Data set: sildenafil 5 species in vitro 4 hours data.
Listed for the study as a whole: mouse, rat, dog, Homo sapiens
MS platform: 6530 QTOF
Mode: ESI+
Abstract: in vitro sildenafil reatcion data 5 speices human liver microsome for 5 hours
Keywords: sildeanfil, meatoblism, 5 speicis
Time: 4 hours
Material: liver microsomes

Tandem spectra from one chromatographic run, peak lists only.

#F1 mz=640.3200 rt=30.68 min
100.0469; 100 / 130.9909; 88 / 136.0589; 40
299.0720; 22 / 135.1267; 16 / 574.2578; 15
101.0607; 13 / 364.7929; 11 / 573.2664; 11
435.8009; 10 / 102.0521; 9 / 131.1287; 8
100.1341; 6 / 211.0904; 6 / 100.0991; 5
309.2090; 5 / 351.1772; 5 / 325.6577; 5

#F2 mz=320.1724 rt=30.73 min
100.0472; 100 / 101.0505; 27 / 184.8970; 25
115.0394; 21 / 120.0846; 20 / 194.1001; 20
202.9281; 19 / 129.8839; 16 / 137.0665; 15
106.0646; 14 / 137.0985; 12 / 136.9241; 12
100.0958; 8 / 170.1060; 8 / 190.0258; 7
184.9530; 7 / 135.0983; 6 / 290.7186; 6

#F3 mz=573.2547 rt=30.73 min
573.2559; 100 / 343.1422; 35 / 501.2340; 20
271.1139; 10 / 344.1396; 8 / 502.2374; 7
147.9904; 6 / 233.1431; 6 / 235.1300; 4
342.1226; 3 / 445.1633; 3 / 432.3206; 2
550.0760; 2 / 517.2021; 2 / 543.2563; 1
254.9852; 1 / 485.1944; 1 / 501.3392; 1

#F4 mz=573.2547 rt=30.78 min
573.2539; 100 / 343.1359; 45 / 501.2252; 15
344.1392; 8 / 325.1224; 5 / 485.1932; 4
502.2461; 4 / 183.0823; 4 / 253.0994; 3
271.0950; 3 / 275.8622; 3 / 460.1735; 3
241.1969; 3 / 383.2083; 3 / 291.1645; 2
379.1882; 2 / 405.0212; 2 / 390.1266; 2

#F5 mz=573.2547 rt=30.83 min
573.2546; 100 / 343.1400; 63 / 501.2372; 21
502.2374; 7 / 271.1165; 5 / 346.1482; 5
344.1293; 3 / 235.0932; 3 / 300.8185; 3
298.9175; 3 / 411.9392; 3 / 184.0677; 3
265.1113; 2 / 413.1757; 2 / 343.3759; 2
346.9035; 2 / 253.1085; 2

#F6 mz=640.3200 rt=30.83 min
136.0612; 100 / 100.0472; 77 / 205.0904; 37
127.0750; 28 / 101.0452; 26 / 254.1360; 18
448.8296; 17 / 573.2648; 16 / 369.1919; 16
121.0803; 11 / 118.0953; 10 / 574.2416; 10
517.7753; 10 / 205.0479; 9 / 466.2145; 9
119.0475; 8 / 242.1222; 7 / 430.2197; 7

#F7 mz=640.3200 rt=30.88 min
136.0618; 100 / 100.0472; 51 / 523.1898; 28
330.1187; 22 / 437.2147; 20 / 143.0706; 19
140.0613; 19 / 137.0671; 18 / 405.2095; 17
429.1685; 14 / 231.1499; 10 / 497.2133; 9
101.0466; 8 / 570.2042; 8 / 102.9335; 7
312.1370; 7 / 221.9313; 6 / 179.0904; 6

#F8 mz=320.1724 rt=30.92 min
100.0477; 100 / 220.9107; 56 / 119.0887; 45
172.8669; 28 / 110.9762; 21 / 152.0670; 13
142.9500; 12 / 202.9096; 9 / 282.7405; 9
203.9612; 8 / 220.9890; 7 / 245.3067; 7
175.1215; 6 / 317.2209; 6 / 126.9199; 6
259.1837; 6 / 109.1032; 5

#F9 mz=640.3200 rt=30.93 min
100.0473; 100 / 136.0654; 54 / 209.0799; 31
551.1075; 28 / 143.0625; 16 / 192.1106; 14
273.0735; 14 / 466.1361; 11 / 506.7381; 11
281.1082; 11 / 539.7377; 10 / 100.9592; 9
253.0893; 9 / 266.7535; 9 / 537.5108; 9
392.1103; 8 / 386.9236; 7 / 135.8543; 6

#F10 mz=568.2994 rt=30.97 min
100.0483; 100 / 160.0605; 14 / 101.0476; 12
346.2566; 9 / 186.9120; 8 / 117.0195; 6
370.3690; 4 / 346.1656; 4 / 333.0451; 3

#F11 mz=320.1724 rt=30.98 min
100.0492; 100 / 101.0524; 71 / 202.9092; 50
125.0184; 31 / 204.1219; 31 / 177.1450; 25
188.9024; 24 / 133.0286; 22 / 113.0148; 20
155.9587; 17 / 184.8998; 16 / 198.9330; 15
214.8567; 14 / 138.9486; 8 / 296.0424; 8
101.0130; 7 / 121.1050; 7 / 223.0831; 7

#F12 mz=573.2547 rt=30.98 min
573.2494; 100 / 343.1384; 41 / 501.2352; 26
485.1976; 12 / 251.1065; 7 / 288.1109; 7
325.1295; 6 / 230.0913; 6 / 344.1373; 6
113.0594; 6 / 129.1056; 5 / 502.2461; 5
253.1048; 5 / 475.2287; 4 / 179.1008; 4
220.9928; 3 / 213.0766; 3 / 124.0753; 3

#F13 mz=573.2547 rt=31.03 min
573.2544; 100 / 343.1346; 31 / 501.2337; 25
142.9398; 7 / 271.1200; 6 / 429.1952; 6
231.1304; 5 / 259.1183; 5 / 486.8566; 5
344.1379; 4 / 325.1267; 4 / 502.2451; 3
207.0949; 3 / 487.1934; 3 / 386.0784; 3
206.9591; 3 / 289.1354; 3 / 443.1517; 2

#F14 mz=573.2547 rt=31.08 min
573.2515; 100 / 343.1408; 29 / 501.2300; 16
502.2294; 9 / 325.1227; 8 / 344.1417; 6
429.2058; 4 / 412.1778; 4 / 515.2489; 3
457.1960; 3 / 136.0930; 2 / 272.0828; 2
442.7945; 2 / 236.2129; 2 / 459.2204; 1
345.1444; 1 / 430.6578; 1 / 271.1089; 1

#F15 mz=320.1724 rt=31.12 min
100.0480; 100 / 172.0813; 26 / 125.0606; 19
133.9699; 14 / 202.9070; 11 / 111.0759; 11
107.0812; 10 / 203.2149; 7 / 157.0962; 7
111.0264; 7 / 128.0471; 6 / 162.9057; 5
100.0940; 5 / 111.0481; 5 / 168.0214; 5
204.0500; 4 / 200.9297; 3

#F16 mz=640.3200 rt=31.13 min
100.0480; 100 / 136.0604; 97 / 217.0618; 40
137.0644; 39 / 207.0637; 33 / 155.1601; 29
403.8052; 26 / 322.0894; 21 / 303.1964; 18
573.2458; 18 / 101.0441; 15 / 583.1971; 15
143.0773; 14 / 485.8776; 13 / 279.1095; 12
583.2844; 11 / 191.1111; 11 / 345.1555; 9

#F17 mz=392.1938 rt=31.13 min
178.9507; 100 / 100.0432; 94 / 376.2313; 39
123.0443; 31 / 144.0653; 30 / 193.9955; 26
131.0509; 26 / 213.8858; 23 / 238.9238; 22
241.1578; 22 / 258.8390; 21 / 134.8947; 19
127.0596; 15 / 121.1055; 14 / 125.0295; 14
194.0365; 12 / 213.9138; 11 / 127.0824; 10

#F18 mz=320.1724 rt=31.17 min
100.0469; 100 / 145.0994; 60 / 166.0704; 34
142.0807; 23 / 174.9504; 21 / 114.9559; 15
142.1166; 10 / 129.0622; 7 / 280.2463; 7
173.9657; 6 / 233.2751; 6 / 143.0397; 6
166.1182; 6 / 100.1053; 5 / 261.1184; 5
148.1438; 5 / 149.1384; 5 / 187.9813; 5

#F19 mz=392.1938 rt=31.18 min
100.0489; 100 / 220.1275; 31 / 115.0752; 21
260.1665; 21 / 164.9335; 17 / 116.9658; 14
156.8854; 10 / 100.0825; 9 / 140.0704; 5
371.9241; 4 / 366.3452; 4 / 180.2032; 4
358.6526; 4 / 160.9946; 4 / 155.1862; 4
100.0024; 4 / 221.1120; 4 / 345.9425; 4

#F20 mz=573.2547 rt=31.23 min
573.2513; 100 / 343.1379; 35 / 501.2295; 12
325.1261; 8 / 345.1475; 5 / 271.1133; 4
485.1962; 4 / 246.0392; 4 / 502.2448; 3
179.0674; 3 / 193.0076; 3 / 178.0919; 3
502.2907; 3 / 544.2415; 3 / 263.1077; 2
465.1777; 2 / 253.1119; 2 / 159.1008; 2

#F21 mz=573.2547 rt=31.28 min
573.2549; 100 / 343.1375; 61 / 501.2343; 17
143.0983; 9 / 344.1445; 8 / 109.0265; 7
265.1015; 7 / 179.0756; 5 / 271.1027; 5
502.2365; 4 / 485.1906; 4 / 159.0851; 2
401.1963; 2 / 266.9824; 2 / 367.7982; 2

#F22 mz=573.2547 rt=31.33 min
573.2548; 100 / 343.1366; 42 / 501.2336; 12
344.1416; 6 / 502.2323; 4 / 457.1922; 3
325.1347; 2 / 315.2127; 2 / 263.1384; 2
429.2079; 2 / 272.1251; 1 / 343.2572; 1

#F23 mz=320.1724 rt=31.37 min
100.0467; 100 / 220.1146; 24 / 107.0873; 21
220.9290; 19 / 126.9407; 16 / 131.0798; 14
181.1065; 13 / 163.0384; 10 / 144.9149; 9
185.0063; 9 / 111.9670; 8 / 180.9799; 8
152.8951; 8 / 184.9201; 6 / 113.0030; 6
117.0727; 5 / 100.9049; 5 / 287.1578; 5

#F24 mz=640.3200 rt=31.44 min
136.0610; 100 / 100.0492; 80 / 404.1562; 77
137.0675; 37 / 121.0636; 27 / 585.2303; 17
100.1283; 13 / 325.1322; 12 / 233.0992; 11
371.4548; 10 / 140.0610; 9 / 381.0060; 7
195.0530; 7 / 203.0762; 6 / 509.4081; 6
462.0357; 6 / 195.0795; 6 / 625.2695; 5

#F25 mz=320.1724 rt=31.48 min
101.0467; 100 / 100.0490; 93 / 109.0658; 59
112.9073; 44 / 125.0619; 34 / 173.0595; 32
202.9091; 31 / 112.1162; 30 / 231.1235; 17
137.1054; 15 / 196.0081; 14 / 140.9594; 14
175.0616; 13 / 146.9075; 10 / 162.1035; 8
176.9977; 5 / 119.0862; 5 / 117.1255; 5

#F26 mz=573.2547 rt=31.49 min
573.2509; 100 / 343.1379; 43 / 501.2252; 10
271.1127; 8 / 325.1318; 5 / 272.1180; 5
233.1213; 4 / 344.1339; 3 / 502.2304; 3
463.0084; 3 / 429.2122; 2 / 198.0961; 2
282.1007; 2 / 217.1067; 2 / 502.2756; 2
345.1509; 1 / 486.2114; 1

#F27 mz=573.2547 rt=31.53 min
573.2505; 100 / 501.2289; 26 / 343.1411; 24
271.1083; 8 / 502.2256; 8 / 123.0403; 8
344.1353; 8 / 457.2063; 7 / 212.1226; 4
128.0742; 4 / 255.1192; 4 / 276.1957; 4
270.1450; 3 / 174.1359; 3 / 173.0815; 3
353.1580; 3 / 413.1881; 3 / 332.7306; 2

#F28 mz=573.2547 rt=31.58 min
573.2531; 100 / 343.1407; 24 / 501.2282; 16
413.1763; 11 / 344.1552; 9 / 249.0966; 9
296.1620; 6 / 114.0706; 5 / 215.1092; 5
289.1235; 5 / 100.0411; 4 / 502.2279; 4
515.1981; 4 / 189.1639; 4 / 343.6899; 4
325.1736; 3 / 184.0771; 3 / 121.0056; 3

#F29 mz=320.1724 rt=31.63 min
100.0464; 100 / 101.0581; 36 / 111.0473; 33
125.0578; 26 / 108.9707; 24 / 202.9120; 22
196.9370; 20 / 171.0582; 13 / 220.9130; 11
160.0972; 9 / 196.9760; 8 / 176.0481; 6
209.0726; 6 / 176.0693; 5 / 120.9482; 5
125.0940; 4 / 283.0279; 4 / 305.0137; 4

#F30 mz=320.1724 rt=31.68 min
100.0492; 100 / 164.8717; 15 / 170.9826; 14
202.9113; 11 / 128.8713; 10 / 184.9362; 10
210.1406; 9 / 239.0995; 9 / 116.9190; 6
140.9624; 6 / 196.8968; 5 / 125.0576; 4
261.0934; 3 / 270.9777; 3

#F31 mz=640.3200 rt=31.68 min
136.0629; 100 / 100.0493; 75 / 137.0691; 55
614.1510; 49 / 401.0604; 28 / 451.0872; 24
271.1305; 23 / 499.7418; 22 / 247.0914; 21
181.0800; 18 / 140.0237; 17 / 470.7623; 17
100.0745; 17 / 517.2573; 16 / 347.0975; 15
501.1990; 13 / 494.4833; 12 / 536.8957; 11

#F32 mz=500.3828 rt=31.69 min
149.1003; 100 / 361.7737; 94 / 326.1213; 66
355.0519; 56 / 423.1716; 54 / 420.8456; 46
354.7803; 35 / 133.1059; 34 / 125.0520; 34
205.0011; 31 / 420.8925; 28 / 410.7197; 22
103.0771; 19 / 107.0963; 19 / 443.2307; 19
125.8555; 16 / 128.9841; 16 / 473.0381; 16

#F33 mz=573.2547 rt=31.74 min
573.2516; 100 / 343.1435; 28 / 344.1449; 10
325.1224; 7 / 501.2332; 6 / 429.2155; 5
502.2321; 5 / 111.0406; 4 / 377.1672; 4
215.1214; 3 / 325.1807; 3 / 389.0996; 2
413.1704; 2 / 327.7989; 2 / 402.9246; 2
503.1788; 2 / 271.1367; 2 / 253.0976; 2

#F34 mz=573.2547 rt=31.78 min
573.2535; 100 / 343.1363; 28 / 501.2318; 28
344.1475; 11 / 486.1955; 10 / 222.0817; 6
253.1019; 6 / 271.1122; 6 / 415.1910; 6
121.0569; 4 / 140.0612; 4 / 361.1634; 3
369.1571; 3 / 502.2264; 2 / 133.0852; 2
502.5658; 2 / 517.2209; 2 / 291.1265; 2

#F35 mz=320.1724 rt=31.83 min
202.9085; 100 / 107.0468; 53 / 105.0669; 25
246.1331; 22 / 184.9133; 19 / 220.9195; 15
210.8801; 13 / 100.0432; 12 / 191.0112; 11
131.0337; 10 / 206.8403; 10 / 100.0772; 9
153.9481; 8 / 160.9634; 8 / 160.9861; 7
208.9790; 6 / 222.0713; 6 / 107.1022; 6

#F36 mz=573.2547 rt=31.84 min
573.2537; 100 / 343.1412; 26 / 501.2308; 8
179.0634; 5 / 344.1339; 5 / 210.0841; 5
227.0876; 4 / 121.0804; 2 / 243.1986; 2
445.1578; 2 / 272.7595; 1 / 375.0565; 1
504.2404; 1 / 501.3380; 1 / 485.2057; 1
501.9987; 1 / 343.2504; 1 / 517.2376; 1

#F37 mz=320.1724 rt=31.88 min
125.0613; 100 / 125.0183; 70 / 100.0486; 64
116.0118; 40 / 116.0364; 23 / 157.0019; 23
195.1158; 23 / 146.0391; 21 / 215.8645; 18
202.9130; 17 / 297.0783; 14 / 184.8998; 13
184.1306; 12 / 190.1446; 12 / 106.0752; 10
112.9627; 9 / 152.0996; 9 / 157.0334; 7

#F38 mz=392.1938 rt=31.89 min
100.0500; 100 / 225.0945; 55 / 203.1037; 25
225.9791; 21 / 204.9483; 19 / 276.8317; 18
196.8735; 13 / 294.8470; 13 / 274.8297; 13
230.1164; 11 / 176.0748; 10 / 105.0647; 10
272.8624; 8 / 109.0997; 8 / 141.0880; 8
199.9862; 8 / 200.0214; 5 / 314.3054; 5

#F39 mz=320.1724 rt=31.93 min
100.0501; 100 / 120.0834; 75 / 142.0772; 74
157.1024; 38 / 180.9540; 32 / 107.0898; 23
188.9069; 18 / 216.8964; 17 / 123.9883; 16
123.0961; 15 / 149.8663; 15 / 184.9137; 11
189.7790; 10 / 237.8728; 9 / 108.0541; 9
122.1135; 9 / 249.2585; 8 / 101.0670; 7

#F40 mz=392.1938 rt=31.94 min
275.3071; 100 / 171.0624; 22 / 100.0462; 21
125.0520; 17 / 177.0515; 17 / 252.8443; 16
112.0647; 15 / 141.0516; 13 / 151.0116; 12
105.0666; 9 / 260.1369; 7 / 208.1280; 7
195.0665; 6 / 214.8695; 6 / 225.0481; 5
122.9791; 4 / 109.0980; 4 / 177.0951; 3

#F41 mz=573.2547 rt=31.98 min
573.2543; 100 / 343.1389; 28 / 501.2193; 12
246.9305; 10 / 271.1140; 9 / 551.7143; 8
485.2075; 6 / 289.1183; 5 / 344.1423; 5
325.1181; 5 / 273.1134; 3 / 178.0819; 3
335.8009; 2 / 184.0755; 2 / 514.2558; 2
433.1166; 2 / 372.8229; 2 / 261.1179; 2

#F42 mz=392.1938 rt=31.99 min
100.0481; 100 / 105.0716; 60 / 339.1727; 34
199.0976; 23 / 144.0253; 23 / 251.0014; 23
175.0541; 22 / 196.0188; 17 / 217.8246; 15
230.1095; 13 / 230.8573; 13 / 132.9086; 11
152.0978; 11 / 266.1538; 7 / 113.0826; 6
100.0883; 6 / 100.1125; 6 / 113.1147; 6

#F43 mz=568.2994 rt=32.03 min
100.0482; 100 / 133.0885; 23 / 101.0472; 21
153.0548; 17 / 117.0579; 13 / 275.0501; 7
111.0489; 6 / 125.0571; 6 / 100.9668; 5
271.1080; 5 / 294.1458; 5 / 100.1021; 4
405.8297; 3 / 349.1732; 3 / 362.1968; 3
299.7968; 3

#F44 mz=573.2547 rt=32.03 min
573.2515; 100 / 343.1426; 40 / 501.2375; 14
271.1194; 9 / 140.0656; 6 / 253.1077; 5
344.1404; 5 / 429.2038; 4 / 195.1022; 3
459.1174; 3 / 127.0777; 3 / 503.2089; 3
234.0789; 3 / 376.7910; 2 / 177.0980; 2
143.1086; 2 / 233.0988; 2 / 503.7121; 2

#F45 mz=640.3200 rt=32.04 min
136.0622; 100 / 100.0489; 71 / 143.0687; 22
535.0479; 20 / 123.0418; 16 / 429.2203; 11
313.0592; 9 / 573.2383; 8 / 293.1193; 8
582.2265; 8 / 253.0704; 5 / 312.0515; 5
427.1755; 5 / 451.3973; 5 / 428.0376; 5
220.0116; 4 / 434.3010; 3 / 570.2176; 3

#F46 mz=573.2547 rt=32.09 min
573.2537; 100 / 343.1378; 31 / 501.2307; 11
344.1353; 9 / 271.1044; 6 / 345.1433; 5
502.2385; 5 / 267.0519; 4 / 393.1994; 3
253.1027; 3 / 458.2653; 2 / 401.1714; 2
345.2201; 2 / 261.1162; 1 / 487.0830; 1
126.1257; 1 / 570.2119; 1 / 327.1336; 1

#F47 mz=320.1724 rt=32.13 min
100.0469; 100 / 118.0807; 78 / 101.0489; 72
144.9088; 30 / 202.8801; 27 / 186.9125; 27
106.9777; 26 / 108.0845; 23 / 157.8182; 22
132.0439; 21 / 245.9645; 17 / 171.0690; 16
184.0816; 16 / 303.7973; 11 / 160.0820; 10
202.9206; 8 / 279.8128; 8 / 127.8813; 6

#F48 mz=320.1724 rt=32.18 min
100.0498; 100 / 105.0697; 32 / 180.9720; 27
202.9066; 27 / 135.0765; 24 / 122.0099; 23
144.9047; 16 / 130.0775; 12 / 100.1154; 9
130.0269; 9 / 236.0641; 8 / 203.0815; 8
125.0677; 8 / 135.1457; 7 / 180.9286; 7
181.0922; 5 / 125.1385; 5 / 122.0485; 5

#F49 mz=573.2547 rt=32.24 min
573.2545; 100 / 343.1346; 32 / 501.2338; 21
502.2373; 10 / 344.1345; 7 / 233.0808; 5
288.1380; 5 / 271.1347; 4 / 123.0512; 3
457.1977; 3 / 181.0940; 3 / 297.0753; 3
303.1353; 3 / 125.0564; 3 / 374.1717; 2
326.1160; 2 / 383.2090; 2 / 485.1984; 2

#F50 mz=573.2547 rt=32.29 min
573.2571; 100 / 343.1348; 28 / 501.2380; 19
344.1386; 10 / 217.0910; 6 / 502.2225; 6
197.0761; 5 / 314.1516; 5 / 325.1269; 5
392.8227; 5 / 345.1400; 5 / 290.9474; 4
418.6826; 4 / 341.1242; 3 / 517.2308; 3
269.1210; 3 / 271.1107; 3 / 485.2341; 3

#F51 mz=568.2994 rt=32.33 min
100.0485; 100 / 101.0501; 18 / 207.0611; 9
249.1008; 8 / 162.0314; 7 / 212.0406; 6
224.1239; 6 / 239.9188; 5 / 115.0654; 4
562.5355; 4 / 100.9147; 3

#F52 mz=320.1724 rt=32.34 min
100.0510; 100 / 198.9371; 61 / 169.0976; 50
207.9259; 46 / 257.0370; 45 / 107.0864; 43
101.0459; 35 / 104.9528; 30 / 172.1249; 30
215.8566; 27 / 228.0309; 24 / 128.9405; 18
168.0012; 14 / 188.1125; 14 / 118.0649; 10
128.9711; 10 / 131.0894; 9 / 201.0116; 8

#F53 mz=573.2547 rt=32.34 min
573.2506; 100 / 343.1401; 43 / 501.2367; 21
344.1436; 12 / 271.1125; 10 / 458.1913; 9
501.8255; 7 / 544.2902; 6 / 567.2910; 5
331.1192; 5 / 345.1387; 5 / 502.2484; 5
276.0226; 4 / 197.0815; 4 / 534.3363; 4
404.1915; 4 / 205.1053; 3 / 351.2140; 3

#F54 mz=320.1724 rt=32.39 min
100.0485; 100 / 189.1317; 20 / 105.0635; 17
111.0067; 16 / 146.0964; 13 / 141.9212; 12
121.0410; 11 / 220.9048; 7 / 189.1713; 7
318.0164; 4 / 140.9536; 4 / 171.0809; 4
247.1676; 3

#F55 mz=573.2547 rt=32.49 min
573.2547; 100 / 343.1383; 30 / 501.2247; 17
344.1452; 6 / 147.1188; 6 / 502.2440; 5
197.0872; 5 / 253.1027; 5 / 289.1295; 5
110.0292; 5 / 211.1001; 4 / 131.0828; 3
518.2206; 3 / 296.1043; 3 / 484.2959; 3
209.1020; 3 / 325.1096; 2 / 195.0420; 2

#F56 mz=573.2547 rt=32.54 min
573.2528; 100 / 343.1363; 30 / 501.2299; 12
271.1133; 7 / 187.0921; 5 / 502.2325; 4
368.9355; 3 / 340.1516; 3 / 325.1282; 3
503.0748; 3 / 441.1564; 2 / 344.1472; 2
413.1786; 2 / 135.0398; 2 / 343.8264; 2
539.3400; 2 / 487.2025; 1 / 502.4527; 1

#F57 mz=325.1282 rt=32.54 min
110.0588; 100 / 128.8723; 94 / 107.0874; 90
138.9597; 81 / 119.9764; 72 / 190.0723; 70
118.9207; 67 / 168.9496; 58 / 153.0696; 52
219.0972; 51 / 194.8798; 34 / 192.8869; 31
154.8688; 30 / 202.9105; 28 / 128.9022; 25
123.0800; 23 / 165.8813; 22 / 220.9205; 22

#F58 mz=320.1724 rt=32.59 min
100.0494; 100 / 125.0611; 32 / 158.0949; 32
129.0708; 22 / 119.0888; 22 / 172.9280; 21
235.0111; 20 / 220.9136; 14 / 186.9130; 14
300.1318; 13 / 213.0931; 13 / 130.1187; 10
155.0900; 8 / 180.1024; 8 / 156.8987; 7
122.9430; 7 / 172.9831; 7 / 160.9565; 6

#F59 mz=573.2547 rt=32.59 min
573.2565; 100 / 343.1401; 17 / 501.2390; 16
344.1403; 5 / 325.1351; 3 / 502.2220; 3
288.8592; 3 / 408.8172; 2 / 319.1686; 2
258.9729; 2 / 271.1181; 2 / 377.1986; 1
283.1662; 1 / 342.8198; 1 / 485.1906; 1
502.0222; 1 / 396.8611; 1 / 353.3161; 1

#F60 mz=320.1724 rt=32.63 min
100.0487; 100 / 158.9303; 23 / 202.9110; 16
101.0122; 13 / 184.8970; 13 / 164.9748; 10
188.8959; 6 / 173.9867; 6 / 178.1264; 5
120.9930; 5 / 290.8650; 5 / 313.1757; 5
225.0414; 4 / 193.0578; 4 / 296.7129; 4

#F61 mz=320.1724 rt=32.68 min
100.0467; 100 / 171.0574; 43 / 145.0115; 16
204.8963; 16 / 246.1971; 11 / 209.8565; 10
202.9033; 9 / 125.0673; 9 / 225.0914; 8
220.9279; 5 / 204.9345; 5 / 235.8333; 5
318.0224; 5 / 171.1240; 4 / 123.0087; 4
182.9065; 4 / 175.1289; 4 / 247.2152; 3

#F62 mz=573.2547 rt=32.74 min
573.2559; 100 / 343.1372; 19 / 271.1150; 12
501.2369; 11 / 344.1460; 8 / 101.0512; 7
503.2298; 6 / 408.1726; 3 / 343.8546; 3
147.1130; 3 / 140.0701; 3 / 486.2060; 2
303.1064; 2 / 343.0585; 2 / 392.7545; 2
502.2358; 2 / 169.1238; 2 / 175.0683; 2

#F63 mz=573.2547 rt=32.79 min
573.2538; 100 / 343.1405; 24 / 501.2300; 12
325.1278; 7 / 287.1044; 6 / 344.1390; 4
342.7551; 4 / 113.0701; 4 / 503.2395; 4
502.2376; 3 / 518.2261; 3 / 175.0821; 3
343.3818; 2 / 209.0775; 2 / 441.2438; 2
503.5867; 2 / 293.7032; 2 / 475.7925; 2

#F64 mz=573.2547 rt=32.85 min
573.2521; 100 / 343.1398; 43 / 501.2340; 23
344.1340; 10 / 502.2395; 8 / 129.0997; 4
344.8758; 3 / 325.1310; 3 / 413.1896; 3
571.1766; 3 / 479.2285; 2 / 515.2122; 2
140.9472; 2 / 326.1246; 2 / 485.1776; 2
253.1107; 2 / 503.2423; 2 / 209.0829; 2

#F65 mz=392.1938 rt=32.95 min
167.0613; 100 / 157.1019; 17 / 161.0215; 13
136.0569; 11 / 102.0547; 11 / 235.0659; 9
144.1000; 8 / 100.0467; 8 / 127.0501; 7
167.1187; 6 / 149.0616; 5 / 181.8468; 4
102.0847; 3 / 127.0727; 3 / 144.1390; 3
161.0922; 3

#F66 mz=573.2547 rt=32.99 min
573.2561; 100 / 343.1347; 32 / 501.2330; 21
502.2255; 10 / 271.1147; 7 / 344.1467; 6
248.0663; 5 / 373.1535; 4 / 371.1128; 3
137.0579; 3 / 100.0514; 3 / 253.1094; 3
485.1910; 3 / 421.7944; 2 / 272.1125; 2
343.7943; 2 / 503.2369; 2 / 327.3854; 2

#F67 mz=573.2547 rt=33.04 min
573.2534; 100 / 343.1384; 37 / 501.2312; 11
429.2062; 10 / 413.1790; 8 / 325.1253; 7
515.2199; 6 / 344.1396; 5 / 314.2030; 3
103.0320; 3 / 460.1588; 3 / 182.0525; 2
407.7989; 2 / 238.0320; 2 / 272.1172; 2
167.0427; 2 / 343.2320; 1 / 341.0858; 1

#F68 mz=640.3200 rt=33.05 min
100.0503; 100 / 136.0629; 93 / 121.0843; 32
113.0605; 30 / 189.0541; 23 / 209.0887; 20
343.1424; 19 / 565.3740; 18 / 467.9544; 17
573.2632; 17 / 164.0196; 17 / 137.0599; 17
397.8393; 15 / 452.1665; 14 / 244.0891; 13
137.0240; 12 / 392.8095; 12 / 574.8793; 9

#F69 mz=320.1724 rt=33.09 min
100.0472; 100 / 105.0662; 78 / 161.1360; 59
101.0542; 57 / 149.0143; 52 / 125.0535; 46
119.0826; 35 / 202.9129; 25 / 136.0687; 25
130.0568; 22 / 306.7098; 21 / 142.9192; 20
203.8394; 13 / 123.0412; 11 / 159.8949; 11
257.2477; 9 / 117.0751; 8 / 173.0763; 7

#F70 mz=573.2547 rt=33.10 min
573.2520; 100 / 343.1380; 46 / 344.1426; 7
385.1894; 6 / 501.2195; 4 / 369.2342; 4
170.1022; 4 / 485.1841; 4 / 343.9092; 3
343.2668; 3 / 458.2015; 3 / 500.2900; 3
502.2363; 2 / 139.0764; 2 / 565.3932; 2
429.1978; 2 / 117.0605; 2 / 529.2533; 2

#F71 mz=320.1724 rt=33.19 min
100.0503; 100 / 108.0873; 43 / 156.8896; 31
220.9118; 30 / 133.0649; 26 / 107.0056; 23
212.1022; 23 / 202.8972; 19 / 113.0861; 17
132.0882; 16 / 117.0142; 16 / 224.9332; 16
105.0685; 15 / 101.0570; 15 / 116.0548; 15
173.0110; 14 / 155.8938; 14 / 176.0482; 11

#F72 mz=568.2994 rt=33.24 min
100.0488; 100 / 101.0498; 42 / 253.1068; 13
320.0235; 9 / 429.1906; 7 / 179.1172; 5
198.0802; 5 / 529.0098; 4 / 133.0461; 4
121.0372; 3

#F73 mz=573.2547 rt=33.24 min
573.2511; 100 / 343.1382; 24 / 501.2316; 22
485.1986; 9 / 344.1389; 8 / 325.1362; 5
560.4269; 4 / 345.1257; 4 / 289.1206; 4
368.9186; 3 / 360.8636; 3 / 271.1197; 3
203.1133; 2 / 341.1336; 2 / 289.0629; 2
331.0562; 2 / 242.0807; 2 / 413.1720; 2

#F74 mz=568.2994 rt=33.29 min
100.0485; 100 / 101.0499; 21 / 163.0745; 14
149.0613; 13 / 219.1177; 8 / 365.3053; 8
153.0956; 6 / 143.0416; 5 / 143.0699; 5
149.1012; 4 / 223.0489; 4 / 102.1077; 4
275.1897; 3
